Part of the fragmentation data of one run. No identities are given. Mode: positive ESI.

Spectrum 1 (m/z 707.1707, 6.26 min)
peaks = {73.012: 4, 105.040: 4, 117.042: 15, 223.049: 6, 225.043: 6, 285.000: 5, 286.992: 4, 299.052: 13, 300.048: 6, 301.050: 8, 355.060: 18, 356.062: 13, 357.059: 14, 358.057: 5, 359.020: 7, 360.022: 4, 361.019: 7, 366.364: 13, 367.365: 5, 431.080: 6, 705.463: 9, 707.169: 100}

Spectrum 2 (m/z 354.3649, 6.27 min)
peaks = {88.047: 2, 95.058: 2, 102.064: 2, 109.075: 1, 116.079: 2, 145.077: 1, 172.150: 2, 183.094: 1, 225.145: 2, 270.266: 3, 284.283: 31, 284.996: 1, 285.286: 6, 352.350: 2, 354.364: 100}

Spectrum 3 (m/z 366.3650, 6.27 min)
peaks = {284.282: 100, 285.286: 18, 366.365: 22}

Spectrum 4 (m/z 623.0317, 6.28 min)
peaks = {289.930: 5, 290.916: 4, 331.944: 9, 351.951: 7, 373.956: 4, 393.963: 17, 395.959: 4, 413.970: 12, 415.967: 11, 455.983: 17, 457.980: 5, 475.990: 20, 477.986: 30, 540.004: 84, 541.007: 9, 558.014: 28, 623.031: 100}

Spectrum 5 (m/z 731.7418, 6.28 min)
peaks = {284.282: 12, 366.365: 100, 367.369: 28}

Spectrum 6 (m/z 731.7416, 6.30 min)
peaks = {284.282: 11, 366.365: 100, 367.368: 28}

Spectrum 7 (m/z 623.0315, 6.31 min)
peaks = {289.930: 5, 290.915: 4, 331.944: 8, 351.951: 6, 353.946: 4, 393.963: 18, 413.970: 12, 415.965: 11, 455.983: 17, 457.977: 6, 475.989: 19, 477.985: 30, 540.003: 89, 541.007: 11, 558.014: 29, 623.031: 100}

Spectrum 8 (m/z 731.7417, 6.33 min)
peaks = {284.282: 12, 366.365: 100, 367.368: 28}

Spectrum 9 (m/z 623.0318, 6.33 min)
peaks = {289.930: 6, 331.944: 9, 351.952: 6, 393.963: 18, 395.959: 4, 413.971: 12, 415.966: 11, 455.984: 16, 457.979: 5, 475.989: 18, 477.985: 32, 540.004: 83, 541.006: 9, 558.015: 28, 623.032: 100}

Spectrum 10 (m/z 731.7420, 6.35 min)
peaks = {284.282: 13, 366.365: 100, 367.368: 29}

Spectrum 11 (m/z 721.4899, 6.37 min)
peaks = {91.024: 5, 105.041: 13, 115.030: 7, 117.043: 45, 131.029: 7, 141.044: 6, 219.103: 5, 233.114: 6, 245.083: 16, 352.350: 7, 353.352: 11, 366.367: 20, 367.370: 12, 409.302: 5, 441.124: 16, 467.252: 11, 495.285: 19, 718.466: 13, 718.560: 15, 719.342: 7, 719.500: 16, 721.486: 100}

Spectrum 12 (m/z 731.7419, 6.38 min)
peaks = {284.282: 13, 366.365: 100, 367.368: 27}

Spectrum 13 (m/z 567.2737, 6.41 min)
peaks = {72.011: 23, 81.037: 7, 105.043: 9, 106.004: 44, 109.074: 7, 117.043: 17, 133.041: 7, 133.077: 10, 135.095: 8, 161.109: 12, 163.127: 8, 173.111: 10, 203.163: 9, 245.209: 26, 263.223: 23, 264.227: 9, 400.280: 100, 401.284: 26, 402.293: 7, 564.409: 8, 565.382: 7, 565.615: 8}

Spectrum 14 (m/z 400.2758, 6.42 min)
peaks = {107.020: 5, 298.290: 6, 370.246: 12, 400.273: 100}

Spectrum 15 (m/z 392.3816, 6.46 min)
peaks = {83.054: 6, 93.039: 4, 95.055: 7, 97.072: 9, 107.057: 3, 109.073: 5, 114.065: 6, 121.075: 5, 123.089: 4, 125.070: 5, 128.080: 5, 135.093: 7, 148.997: 3, 149.109: 6, 153.105: 4, 163.124: 4, 198.165: 3, 275.262: 4, 293.270: 3, 310.300: 11, 312.315: 14, 392.381: 100}

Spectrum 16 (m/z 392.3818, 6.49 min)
peaks = {83.054: 15, 95.055: 5, 97.071: 7, 100.046: 5, 100.084: 4, 109.073: 4, 114.063: 6, 121.074: 7, 125.070: 6, 128.083: 7, 135.094: 7, 139.088: 4, 149.001: 8, 149.110: 5, 156.114: 4, 163.124: 4, 275.261: 5, 293.273: 4, 310.300: 12, 312.315: 46, 313.321: 5, 392.380: 100}

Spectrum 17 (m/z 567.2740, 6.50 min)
peaks = {72.011: 24, 81.039: 6, 106.004: 47, 107.057: 7, 109.071: 7, 111.089: 8, 117.042: 6, 119.059: 5, 121.073: 7, 123.091: 6, 163.124: 11, 165.106: 6, 165.141: 7, 173.112: 6, 175.127: 6, 179.159: 7, 245.210: 20, 263.222: 18, 308.284: 10, 400.281: 100, 401.286: 26, 402.282: 6}

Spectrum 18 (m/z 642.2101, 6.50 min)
peaks = {73.013: 13, 167.033: 8, 223.047: 21, 237.063: 74, 238.065: 19, 239.071: 10, 266.983: 11, 281.041: 14, 284.996: 38, 286.000: 11, 286.996: 7, 299.049: 48, 300.057: 8, 341.008: 8, 355.061: 100, 356.062: 32, 357.061: 14, 359.024: 20, 371.092: 13, 429.079: 10, 639.442: 24, 640.442: 44}

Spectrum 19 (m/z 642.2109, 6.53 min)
peaks = {73.012: 14, 223.048: 23, 225.027: 10, 237.064: 80, 238.064: 18, 239.064: 16, 281.039: 11, 284.999: 40, 299.051: 69, 300.050: 13, 301.050: 10, 341.009: 11, 355.061: 100, 356.062: 31, 357.059: 28, 359.019: 31, 360.018: 11, 371.092: 19, 372.092: 10, 429.083: 9, 639.435: 31, 640.447: 44}

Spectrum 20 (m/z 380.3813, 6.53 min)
peaks = {298.299: 100, 299.302: 18, 380.380: 36}

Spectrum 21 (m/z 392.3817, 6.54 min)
peaks = {83.054: 12, 85.070: 4, 97.034: 6, 97.071: 8, 100.046: 5, 109.074: 5, 111.052: 8, 114.065: 5, 121.074: 4, 128.081: 4, 134.072: 19, 135.092: 7, 149.000: 7, 149.109: 4, 205.992: 4, 275.260: 7, 310.300: 12, 312.315: 82, 313.318: 8, 322.241: 6, 323.245: 6, 392.382: 100}

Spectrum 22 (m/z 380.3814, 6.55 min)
peaks = {296.284: 4, 298.299: 100, 299.301: 21, 378.366: 6, 380.380: 29}

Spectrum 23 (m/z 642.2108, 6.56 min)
peaks = {73.015: 8, 223.046: 22, 225.027: 13, 237.064: 72, 238.062: 14, 239.064: 8, 266.986: 8, 281.036: 8, 284.998: 28, 285.994: 9, 299.051: 37, 300.049: 11, 301.046: 6, 355.060: 100, 356.062: 33, 357.058: 17, 359.020: 22, 360.018: 8, 371.091: 12, 429.083: 7, 639.439: 28, 640.443: 30}

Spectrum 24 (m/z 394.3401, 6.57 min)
peaks = {109.072: 1, 134.072: 13, 135.076: 1, 135.091: 1, 205.990: 1, 310.298: 1, 312.315: 11, 313.319: 2, 322.243: 3, 323.249: 3, 324.255: 1, 392.381: 4, 394.340: 100}

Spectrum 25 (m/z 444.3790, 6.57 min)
peaks = {107.020: 15, 112.084: 11, 256.249: 99, 257.252: 21, 338.332: 100, 339.336: 22, 444.381: 9}

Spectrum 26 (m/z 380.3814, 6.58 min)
peaks = {298.299: 100, 299.302: 21, 380.380: 30}

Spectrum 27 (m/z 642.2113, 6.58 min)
peaks = {117.042: 16, 119.058: 6, 131.059: 9, 207.011: 6, 223.048: 17, 225.025: 13, 231.102: 7, 237.066: 31, 238.061: 6, 239.074: 7, 281.035: 11, 283.197: 6, 284.998: 22, 299.050: 31, 355.062: 42, 356.063: 18, 357.056: 9, 359.022: 11, 371.095: 10, 639.358: 6, 639.439: 100, 640.441: 82}

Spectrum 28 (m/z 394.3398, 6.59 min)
peaks = {134.072: 14, 135.075: 1, 312.315: 4, 313.320: 1, 322.242: 3, 323.250: 3, 324.253: 1, 394.340: 100}

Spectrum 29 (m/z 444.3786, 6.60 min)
peaks = {107.021: 17, 112.085: 10, 256.249: 100, 257.253: 17, 338.332: 77, 339.335: 23, 444.378: 9}

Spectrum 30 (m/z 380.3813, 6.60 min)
peaks = {298.299: 100, 299.302: 25, 380.380: 28}

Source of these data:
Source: Moorena bouillonii
Instrument: impact HD
Extract: dichloromethane-methanol (2:1)
Setting: Guam
Latitude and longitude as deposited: 13.44 N, 144.64 E
Shrimp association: nonshrimp
Material: cyanobacterial biomass
Data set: Moorena bouillonii extracts
Keywords: Cyanobacterium, Moorena bouillonii
